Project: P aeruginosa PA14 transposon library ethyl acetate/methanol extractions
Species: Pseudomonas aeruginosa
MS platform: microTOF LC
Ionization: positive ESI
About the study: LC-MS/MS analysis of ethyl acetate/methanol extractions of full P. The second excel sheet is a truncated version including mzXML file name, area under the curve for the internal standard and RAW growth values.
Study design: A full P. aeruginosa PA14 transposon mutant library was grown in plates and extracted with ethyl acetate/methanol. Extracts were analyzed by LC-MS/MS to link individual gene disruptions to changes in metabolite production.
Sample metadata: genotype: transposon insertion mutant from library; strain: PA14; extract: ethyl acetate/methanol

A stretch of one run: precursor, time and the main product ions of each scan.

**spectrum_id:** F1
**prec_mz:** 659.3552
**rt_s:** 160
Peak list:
70.0641 ... 5;
120.0839 ... 5;
141.1052 ... 10;
169.0980 ... 20;
170.1021 ... 3;
199.1108 ... 15;
217.1359 ... 9;
227.1044 ... 25;
228.1105 ... 6;
229.1246 ... 8;
245.1255 ... 9;
247.1313 ... 6;
298.1549 ... 5;
316.1643 ... 16;
317.1787 ... 2;
326.1773 ... 4;
344.1840 ... 100;
345.1852 ... 17;
374.1814 ... 4;
491.2501 ... 7;
588.3020 ... 2;
659.3455 ... 7

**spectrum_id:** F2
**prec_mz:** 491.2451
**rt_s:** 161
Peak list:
70.0678 ... 10;
104.0551 ... 21;
116.0709 ... 20;
120.0836 ... 31;
149.0857 ... 8;
181.0987 ... 20;
185.1140 ... 13;
201.1080 ... 86;
202.1122 ... 13;
217.1359 ... 100;
218.1373 ... 12;
226.0911 ... 9;
229.1032 ... 75;
230.1231 ... 12;
245.1308 ... 50;
246.1312 ... 10;
261.1276 ... 13;
263.1437 ... 31;
264.1408 ... 9;
295.1284 ... 9;
328.1667 ... 15;
329.1709 ... 10;
358.1549 ... 31;
360.1880 ... 15;
376.1700 ... 92;
377.1721 ... 13;
378.1522 ... 11;
470.2186 ... 8

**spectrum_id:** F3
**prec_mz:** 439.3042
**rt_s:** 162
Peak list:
70.0661 ... 10;
86.0981 ... 11;
98.0628 ... 2;
116.0720 ... 6;
183.1515 ... 100;
184.1525 ... 15;
185.1563 ... 2;
211.1453 ... 90;
212.1472 ... 11;
229.1565 ... 35;
230.1576 ... 3;
324.2287 ... 6;
326.2106 ... 15;
327.2028 ... 3

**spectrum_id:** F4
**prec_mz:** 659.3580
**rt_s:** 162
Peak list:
70.0672 ... 3;
120.0804 ... 5;
141.1032 ... 8;
169.0974 ... 26;
170.0991 ... 3;
183.1167 ... 2;
199.1085 ... 15;
200.1095 ... 3;
217.1337 ... 9;
227.1044 ... 28;
228.1071 ... 6;
229.1189 ... 15;
245.1252 ... 6;
247.1284 ... 8;
298.1555 ... 6;
316.1673 ... 8;
317.1696 ... 3;
326.1717 ... 4;
344.1831 ... 100;
345.1841 ... 15;
346.1858 ... 4;
374.1720 ... 3;
413.2162 ... 3;
491.2496 ... 11;
492.2504 ... 3;
542.2600 ... 2;
588.3029 ... 4

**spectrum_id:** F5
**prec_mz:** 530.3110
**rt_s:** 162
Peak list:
70.0656 ... 3;
120.0818 ... 7;
127.0890 ... 7;
155.0836 ... 24;
217.1333 ... 16;
218.1358 ... 3;
229.1564 ... 100;
230.1562 ... 13;
231.1614 ... 3;
245.1269 ... 5;
274.1495 ... 4;
284.1456 ... 4;
286.1749 ... 18;
302.1505 ... 3;
337.2263 ... 2;
383.2286 ... 13;
456.0208 ... 2;
520.6528 ... 2

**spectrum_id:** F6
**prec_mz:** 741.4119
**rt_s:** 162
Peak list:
120.0823 ... 12;
155.0813 ... 23;
156.0892 ... 6;
183.1492 ... 29;
217.1352 ... 27;
230.1138 ... 100;
231.1160 ... 18;
240.1736 ... 17;
245.1292 ... 12;
252.1301 ... 17;
268.1674 ... 6;
284.1434 ... 7;
285.1995 ... 8;
302.1499 ... 9;
337.2220 ... 42;
338.2320 ... 11;
347.2097 ... 5;
365.2207 ... 30;
366.2174 ... 11;
371.2040 ... 7;
399.2066 ... 7;
440.2496 ... 6;
484.2883 ... 40;
485.2952 ... 22;
497.2683 ... 8;
512.2852 ... 49;
513.2909 ... 14;
594.3196 ... 18

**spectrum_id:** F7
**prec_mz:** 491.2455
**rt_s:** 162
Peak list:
104.0523 ... 30;
116.0723 ... 23;
120.0835 ... 44;
125.0784 ... 5;
173.1296 ... 6;
181.0959 ... 17;
182.0994 ... 5;
201.1077 ... 41;
202.1056 ... 7;
203.1043 ... 5;
217.1347 ... 100;
218.1335 ... 10;
229.1048 ... 29;
230.0972 ... 5;
245.1273 ... 73;
246.1353 ... 10;
247.1263 ... 6;
254.1271 ... 8;
263.1411 ... 22;
282.1612 ... 6;
307.1096 ... 5;
328.1663 ... 20;
330.1656 ... 6;
358.1644 ... 9;
359.1552 ... 5;
360.1923 ... 18;
376.1680 ... 70;
377.1762 ... 8

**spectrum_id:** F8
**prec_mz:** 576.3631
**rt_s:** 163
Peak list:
110.0742 ... 32;
114.0961 ... 6;
138.0617 ... 8;
166.0607 ... 5;
178.1331 ... 19;
179.1355 ... 8;
183.1469 ... 41;
206.1278 ... 6;
211.1446 ... 73;
212.1475 ... 13;
223.1559 ... 100;
224.1624 ... 7;
227.0874 ... 5;
234.0473 ... 5;
244.1294 ... 5;
250.1241 ... 5;
251.1507 ... 41;
252.1530 ... 13;
291.8301 ... 7;
300.1423 ... 5;
320.1091 ... 6;
326.2067 ... 36;
327.2117 ... 7;
344.1785 ... 6;
345.1807 ... 6;
360.1909 ... 6;
361.2321 ... 5;
461.2994 ... 9

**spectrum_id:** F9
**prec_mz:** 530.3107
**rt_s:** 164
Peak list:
70.0678 ... 3;
120.0831 ... 11;
121.0834 ... 2;
127.0890 ... 20;
128.0905 ... 3;
155.0817 ... 30;
156.0851 ... 3;
183.1515 ... 6;
217.1341 ... 13;
218.1380 ... 2;
229.1566 ... 100;
230.1601 ... 6;
245.1322 ... 7;
252.1376 ... 4;
274.1486 ... 2;
284.1372 ... 6;
286.1815 ... 16;
302.1487 ... 4;
376.2106 ... 2;
383.2293 ... 10;
384.2318 ... 3

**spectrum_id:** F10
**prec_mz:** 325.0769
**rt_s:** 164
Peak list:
94.0655 ... 17;
116.0175 ... 8;
116.0690 ... 9;
120.0470 ... 37;
121.0834 ... 11;
126.0455 ... 11;
130.0383 ... 9;
144.0469 ... 9;
146.0283 ... 80;
156.0688 ... 12;
158.0579 ... 10;
160.0483 ... 10;
172.0418 ... 91;
173.0389 ... 14;
178.0369 ... 22;
180.0537 ... 36;
190.0339 ... 100;
191.0336 ... 22;
192.0361 ... 21;
195.1503 ... 8;
207.0351 ... 8;
211.0857 ... 10;
238.1151 ... 10;
239.1459 ... 9;
270.8470 ... 11;
282.0807 ... 9;
311.1298 ... 11;
313.3261 ... 10

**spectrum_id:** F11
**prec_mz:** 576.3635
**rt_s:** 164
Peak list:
110.0724 ... 20;
172.0831 ... 5;
178.1382 ... 14;
183.1510 ... 63;
185.1573 ... 5;
206.1281 ... 7;
211.1461 ... 99;
212.1518 ... 5;
217.1339 ... 7;
218.1024 ... 6;
221.0967 ... 5;
223.1558 ... 100;
229.1558 ... 17;
233.1416 ... 5;
244.1520 ... 5;
248.1498 ... 5;
251.1512 ... 85;
263.1435 ... 6;
270.1706 ... 5;
275.1544 ... 5;
294.0998 ... 6;
314.2180 ... 6;
326.2064 ... 32;
341.1476 ... 5;
344.1990 ... 5;
463.2368 ... 7;
491.2266 ... 8;
519.1420 ... 5

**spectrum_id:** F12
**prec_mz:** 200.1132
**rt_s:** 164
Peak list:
78.0363 ... 11;
105.0444 ... 9;
120.0476 ... 9;
128.0688 ... 16;
130.0688 ... 13;
154.1319 ... 8;
158.0717 ... 11;
159.0687 ... 95;
160.0757 ... 12;
167.0780 ... 8;
168.0820 ... 20;
169.0800 ... 12;
171.0728 ... 13;
172.0747 ... 49;
173.0822 ... 22;
174.0536 ... 9;
176.9754 ... 9;
183.0730 ... 9;
184.0766 ... 100;
185.0853 ... 45;
195.0523 ... 12;
198.0908 ... 11

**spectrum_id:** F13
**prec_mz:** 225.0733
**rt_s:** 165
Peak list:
120.0476 ... 4;
125.0394 ... 3;
152.0499 ... 8;
153.0475 ... 3;
170.0656 ... 3;
178.0369 ... 5;
179.0612 ... 100;
179.8787 ... 2;
180.0648 ... 23;
181.0745 ... 5;
197.0750 ... 3;
206.0092 ... 3;
207.0551 ... 53;
208.0672 ... 3;
209.0578 ... 3

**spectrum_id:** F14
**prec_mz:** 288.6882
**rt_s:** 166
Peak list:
70.0652 ... 11;
83.0640 ... 4;
86.0980 ... 4;
95.0611 ... 5;
107.0624 ... 4;
110.0721 ... 100;
111.0770 ... 4;
112.1440 ... 3;
116.0712 ... 12;
121.0413 ... 6;
137.0651 ... 4;
138.0669 ... 3;
146.0737 ... 3;
157.0899 ... 3;
168.0684 ... 4;
178.1344 ... 45;
179.1390 ... 4;
181.0177 ... 4;
181.1096 ... 5;
183.9798 ... 3;
192.1436 ... 4;
211.1528 ... 3;
223.1546 ... 46;
224.1630 ... 6;
227.0795 ... 3;
251.1498 ... 16;
252.1287 ... 3;
268.2102 ... 3

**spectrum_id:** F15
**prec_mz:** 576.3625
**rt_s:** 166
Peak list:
110.0705 ... 24;
111.0465 ... 7;
116.0725 ... 11;
129.1025 ... 6;
130.0603 ... 5;
138.0616 ... 11;
178.1321 ... 22;
183.1496 ... 58;
184.1583 ... 8;
211.1457 ... 68;
212.0733 ... 6;
212.1413 ... 6;
223.1569 ... 83;
224.1582 ... 13;
229.1599 ... 19;
233.1322 ... 10;
235.1609 ... 6;
251.1522 ... 100;
252.1513 ... 12;
253.1413 ... 7;
324.2187 ... 13;
326.2098 ... 56;
408.1689 ... 6;
426.1731 ... 7;
433.2951 ... 10;
450.2013 ... 6;
461.2658 ... 9;
472.0037 ... 7

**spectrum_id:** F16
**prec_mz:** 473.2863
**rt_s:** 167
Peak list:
70.0646 ... 11;
71.0712 ... 6;
110.0747 ... 8;
114.0556 ... 6;
114.1032 ... 6;
148.0758 ... 7;
163.0655 ... 7;
183.1478 ... 9;
185.1575 ... 5;
205.1047 ... 5;
217.1333 ... 64;
218.1423 ... 6;
229.1557 ... 100;
230.1635 ... 12;
245.1284 ... 23;
246.0659 ... 7;
247.0520 ... 13;
258.0878 ... 5;
263.1369 ... 12;
331.1517 ... 5;
347.2097 ... 5;
360.1900 ... 13;
370.7811 ... 8;
373.8682 ... 7;
376.2170 ... 12;
428.2415 ... 5;
431.2410 ... 5;
444.1896 ... 7

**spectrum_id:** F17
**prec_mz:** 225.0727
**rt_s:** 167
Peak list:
125.8712 ... 2;
129.0446 ... 2;
130.0458 ... 4;
152.0504 ... 13;
153.0433 ... 14;
170.0616 ... 3;
171.0564 ... 3;
179.0613 ... 100;
180.0664 ... 23;
181.0792 ... 4;
197.0721 ... 4;
198.0731 ... 3;
199.1240 ... 3;
206.0735 ... 2;
207.0565 ... 34;
208.0595 ... 6;
209.0672 ... 3

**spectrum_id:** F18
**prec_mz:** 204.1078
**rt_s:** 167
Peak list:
80.0594 ... 3;
117.0566 ... 2;
120.0477 ... 3;
129.0736 ... 3;
130.0709 ... 4;
131.0727 ... 3;
132.0743 ... 2;
144.0448 ... 4;
146.0660 ... 2;
155.0673 ... 3;
158.0600 ... 9;
159.0688 ... 100;
160.0715 ... 23;
161.0693 ... 2;
162.0578 ... 3;
169.0614 ... 5;
172.0749 ... 4;
175.0644 ... 3;
179.0763 ... 2;
179.8618 ... 2;
184.0663 ... 2;
188.1270 ... 3;
202.1239 ... 43

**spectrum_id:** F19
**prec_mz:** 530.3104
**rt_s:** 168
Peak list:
70.0663 ... 4;
120.0808 ... 8;
127.0876 ... 11;
155.0827 ... 27;
156.0837 ... 3;
183.1495 ... 5;
217.1328 ... 6;
229.1568 ... 100;
230.1586 ... 11;
245.1300 ... 6;
274.1533 ... 3;
284.1413 ... 5;
286.1783 ... 9;
287.1830 ... 2;
302.1511 ... 5;
383.2290 ... 10;
384.2329 ... 2

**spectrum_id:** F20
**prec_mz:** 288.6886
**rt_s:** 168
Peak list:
70.0704 ... 9;
86.1003 ... 4;
93.0447 ... 11;
95.0582 ... 20;
110.0721 ... 100;
111.0752 ... 16;
116.0715 ... 16;
120.0825 ... 4;
135.0798 ... 4;
150.1272 ... 4;
155.0930 ... 9;
166.0663 ... 4;
175.0896 ... 4;
178.1356 ... 75;
179.1376 ... 6;
183.1452 ... 6;
185.1086 ... 4;
192.1081 ... 5;
202.1032 ... 4;
207.1650 ... 5;
223.1568 ... 82;
224.1626 ... 5;
233.1394 ... 6;
234.1302 ... 10;
245.0969 ... 4;
251.1513 ... 32;
252.1508 ... 8;
270.1877 ... 10

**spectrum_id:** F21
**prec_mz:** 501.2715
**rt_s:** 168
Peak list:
70.0653 ... 12;
120.0802 ... 7;
136.0774 ... 20;
155.0855 ... 24;
167.0864 ... 9;
183.0901 ... 14;
183.1481 ... 29;
184.0779 ... 15;
184.1527 ... 8;
204.1368 ... 9;
213.0891 ... 42;
217.1350 ... 19;
229.0983 ... 28;
230.1151 ... 100;
231.1155 ... 9;
233.1265 ... 18;
239.1362 ... 10;
240.1692 ... 19;
252.1314 ... 8;
261.1210 ... 26;
285.1882 ... 7;
301.1891 ... 8;
329.1907 ... 8;
337.2271 ... 26;
338.2220 ... 14;
342.1832 ... 8;
365.2189 ... 19;
408.1978 ... 9

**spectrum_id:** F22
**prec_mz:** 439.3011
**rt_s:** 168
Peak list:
70.0662 ... 9;
86.0944 ... 4;
87.1027 ... 4;
98.0605 ... 6;
116.0725 ... 15;
126.0577 ... 11;
129.1001 ... 8;
136.0804 ... 8;
167.0452 ... 5;
183.1516 ... 43;
195.1118 ... 5;
197.1615 ... 4;
211.1482 ... 21;
213.1206 ... 8;
217.1375 ... 10;
226.1520 ... 11;
229.1557 ... 100;
230.1584 ... 6;
279.1379 ... 8;
315.1681 ... 4;
320.1667 ... 7;
324.2206 ... 5;
326.2103 ... 85;
327.2141 ... 14;
328.2127 ... 4;
330.0259 ... 7;
389.2158 ... 11;
389.6717 ... 7

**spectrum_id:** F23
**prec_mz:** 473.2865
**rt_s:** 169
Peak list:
70.0695 ... 4;
132.0816 ... 5;
136.0595 ... 4;
149.0702 ... 6;
178.0796 ... 5;
183.1418 ... 5;
184.1527 ... 5;
185.1661 ... 4;
192.1346 ... 3;
202.1213 ... 4;
210.0914 ... 4;
211.1073 ... 3;
216.0927 ... 5;
217.1330 ... 23;
218.1377 ... 6;
229.1583 ... 100;
230.1655 ... 13;
231.1509 ... 3;
245.1208 ... 11;
247.0430 ... 8;
263.1400 ... 7;
273.1809 ... 3;
276.0752 ... 5;
280.1251 ... 5;
339.1682 ... 4;
350.1613 ... 3;
361.1843 ... 4;
470.3431 ... 3

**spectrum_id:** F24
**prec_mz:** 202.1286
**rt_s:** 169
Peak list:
92.0489 ... 6;
130.0665 ... 8;
158.0593 ... 7;
159.0689 ... 100;
160.0756 ... 32;
162.0577 ... 8;
176.0694 ... 7;
185.0794 ... 7;
202.1257 ... 57

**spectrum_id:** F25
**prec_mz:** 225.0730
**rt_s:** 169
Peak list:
105.0445 ... 4;
153.0467 ... 5;
154.0529 ... 2;
159.0693 ... 2;
170.0600 ... 6;
171.0563 ... 4;
172.0581 ... 2;
179.0622 ... 100;
180.0635 ... 15;
181.0775 ... 3;
181.1635 ... 2;
182.0869 ... 3;
197.0710 ... 8;
198.0640 ... 2;
207.0584 ... 38;
208.0600 ... 14

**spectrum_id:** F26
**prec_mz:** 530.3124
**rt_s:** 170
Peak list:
70.0665 ... 3;
120.0835 ... 3;
127.0889 ... 19;
155.0836 ... 24;
156.0860 ... 3;
183.1523 ... 3;
217.1352 ... 3;
229.1582 ... 100;
230.1595 ... 8;
245.1301 ... 2;
274.1565 ... 2;
284.1417 ... 4;
302.1515 ... 3;
371.2104 ... 2

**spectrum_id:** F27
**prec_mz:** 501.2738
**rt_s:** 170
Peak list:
70.0649 ... 14;
120.0780 ... 9;
127.0837 ... 6;
136.0775 ... 15;
155.0836 ... 23;
183.1510 ... 19;
204.1400 ... 15;
212.1381 ... 5;
213.0902 ... 21;
217.1336 ... 15;
229.1011 ... 6;
230.1154 ... 100;
231.1188 ... 17;
233.1281 ... 21;
240.1692 ... 10;
245.1303 ... 17;
252.1370 ... 17;
261.1259 ... 20;
268.1668 ... 9;
290.1552 ... 5;
301.1955 ... 8;
329.1869 ... 6;
337.2264 ... 35;
365.2224 ... 9;
390.1748 ... 7;
399.2077 ... 6;
408.1829 ... 9;
415.1899 ... 5

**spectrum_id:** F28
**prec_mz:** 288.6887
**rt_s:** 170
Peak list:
70.0663 ... 5;
82.0505 ... 4;
83.0581 ... 4;
93.0459 ... 4;
95.0647 ... 9;
98.0634 ... 4;
110.0721 ... 100;
111.0749 ... 4;
116.0758 ... 6;
121.0763 ... 4;
124.0629 ... 4;
138.0667 ... 8;
175.0726 ... 4;
178.1348 ... 60;
179.1443 ... 4;
180.1524 ... 4;
181.0432 ... 4;
183.1419 ... 7;
188.1234 ... 5;
193.1388 ... 3;
205.0405 ... 4;
206.1405 ... 4;
211.1550 ... 4;
223.1586 ... 58;
224.1609 ... 11;
233.1513 ... 3;
251.1553 ... 17;
271.2037 ... 4

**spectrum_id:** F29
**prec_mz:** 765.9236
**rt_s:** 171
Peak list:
127.0877 ... 8;
136.0789 ... 5;
155.0812 ... 19;
156.0768 ... 4;
183.1506 ... 9;
211.1458 ... 4;
217.1400 ... 4;
224.1400 ... 5;
229.1549 ... 100;
233.1267 ... 6;
245.1259 ... 12;
252.1318 ... 10;
261.1211 ... 5;
269.1711 ... 3;
274.1628 ... 4;
284.1405 ... 4;
302.1558 ... 14;
337.2269 ... 11;
338.2285 ... 7;
365.2215 ... 17;
371.2037 ... 4;
376.2199 ... 9;
399.2033 ... 7;
408.1915 ... 7;
530.2955 ... 21;
531.2862 ... 5;
594.3218 ... 10;
744.4089 ... 3

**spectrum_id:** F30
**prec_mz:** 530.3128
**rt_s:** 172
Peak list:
70.0669 ... 3;
120.0829 ... 2;
127.0888 ... 19;
155.0833 ... 24;
217.1345 ... 3;
229.1578 ... 100;
230.1596 ... 7;
274.1567 ... 2;
284.1414 ... 6;
302.1524 ... 3
